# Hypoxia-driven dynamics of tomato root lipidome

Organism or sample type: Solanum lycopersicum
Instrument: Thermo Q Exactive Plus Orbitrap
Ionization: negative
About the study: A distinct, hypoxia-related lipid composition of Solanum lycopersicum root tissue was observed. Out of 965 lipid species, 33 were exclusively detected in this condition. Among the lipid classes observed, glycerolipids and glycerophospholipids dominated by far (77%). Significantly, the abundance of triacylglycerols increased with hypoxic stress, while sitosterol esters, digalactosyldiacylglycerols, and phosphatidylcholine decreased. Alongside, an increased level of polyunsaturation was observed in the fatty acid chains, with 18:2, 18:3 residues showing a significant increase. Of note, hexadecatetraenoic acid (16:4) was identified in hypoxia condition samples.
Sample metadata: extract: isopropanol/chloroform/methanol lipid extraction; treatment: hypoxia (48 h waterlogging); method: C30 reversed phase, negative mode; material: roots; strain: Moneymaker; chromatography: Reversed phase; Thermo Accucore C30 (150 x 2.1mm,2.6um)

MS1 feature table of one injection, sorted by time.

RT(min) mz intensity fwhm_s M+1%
34.04 225.061 1.4e5 895 -
34.09 100.932 4.5e5 15 -
34.09 112.980 3.3e5 28 -
34.09 483.195 7.4e4 363 -
34.12 158.892 1.3e5 8 -
34.14 112.980 3.2e5 11 -
34.23 473.182 1.5e5 533 -
34.31 145.049 4.2e5 58 -
34.31 656.338 5.4e4 105 -
34.33 100.932 4.8e5 26 -
34.33 112.980 3.1e5 15 -
34.36 127.002 7.3e4 245 -
34.52 113.024 3.2e5 11 -
34.52 112.980 3.0e5 21 -
34.52 158.892 1.1e5 34 -
34.55 112.981 3.5e5 11 -
34.60 112.980 3.3e5 19 -
34.60 555.498 5.1e4 212 -
34.74 112.992 5.5e4 60 -
34.82 113.023 3.5e5 8 -
34.87 112.945 2.8e5 65 -
34.87 112.997 6.9e4 34 -
34.90 158.892 1.2e5 11 -
34.98 112.980 3.4e5 44 -
35.09 112.972 7.2e4 13 -
35.12 138.018 4.7e5 347 -
35.12 112.981 3.1e5 8 -
35.14 438.209 2.9e5 434 -
35.14 179.055 7.0e4 311 -
35.17 100.932 4.5e5 19 -
35.20 499.364 5.6e4 99 -
35.25 209.081 4.9e4 253 -
35.39 100.932 4.4e5 31 -
35.39 158.892 9.9e4 36 -
35.39 427.285 5.7e4 104 -
35.47 113.023 3.5e5 5 -
35.47 112.980 3.2e5 29 -
35.47 155.034 6.5e4 494 -
35.52 527.874 6.1e4 269 -
35.55 112.998 9.2e4 21 -
35.55 459.886 5.2e4 199 -
35.60 103.039 2.6e5 1226 -
35.66 439.212 5.2e4 34 -
35.74 113.023 3.4e5 16 -
35.76 112.980 3.3e5 52 -
35.82 158.892 1.0e5 19 -
35.85 112.946 2.3e5 21 -
35.85 112.997 7.6e4 26 -
35.85 112.973 6.5e4 11 -
35.90 497.252 7.3e4 207 -
35.98 113.024 3.8e5 11 -
36.01 100.932 4.6e5 8 -
36.04 113.023 3.3e5 6 -
36.04 112.980 3.3e5 55 -
36.06 413.896 9.9e4 285 -
36.09 112.945 2.7e5 31 -
36.14 132.922 4.9e5 8 -
36.14 152.995 8.9e4 512 -
36.14 112.998 8.7e4 21 -
36.17 158.892 9.9e4 19 -
36.20 211.846 5.0e4 15 -
36.25 132.922 4.8e5 6 -
36.30 112.946 2.7e5 11 -
36.33 112.989 2.3e5 49 -
36.33 112.990 1.1e5 29 -
36.41 112.997 8.9e4 11 -
36.44 112.945 2.7e5 21 -
36.49 158.892 1.0e5 16 -
36.52 215.868 5.5e4 245 -
36.66 113.024 2.5e5 13 -
36.68 158.892 1.1e5 13 -
36.71 474.186 5.1e4 63 -
36.71 212.845 5.1e4 162 -
36.74 113.023 3.7e5 10 -
36.74 158.990 5.6e4 117 -
36.79 345.909 5.3e4 225 -
36.87 112.998 9.3e4 26 -
36.90 158.892 1.1e5 26 -
36.93 112.980 3.2e5 45 -
36.93 553.205 1.1e5 295 -
36.95 112.987 3.3e5 126 -
36.95 112.946 2.9e5 34 -
37.03 112.980 3.3e5 63 -
37.03 113.024 1.8e5 11 -
37.14 112.944 2.7e5 13 -
37.30 158.892 9.7e4 8 -
37.33 598.191 1.3e5 326 -
37.33 475.179 6.0e4 126 -
37.55 496.189 8.0e4 220 -
37.55 537.162 5.5e4 65 -
37.57 200.939 1.4e5 421 -
37.57 158.892 1.0e5 16 -
37.68 384.935 5.1e5 434 -
37.68 483.211 1.4e5 449 -
37.68 158.892 1.0e5 10 -
37.68 112.998 9.8e4 40 -
37.71 112.945 3.0e5 15 -
37.71 119.106 1.5e5 720 -
37.71 163.003 5.8e4 71 -
37.82 453.226 6.8e4 47 -
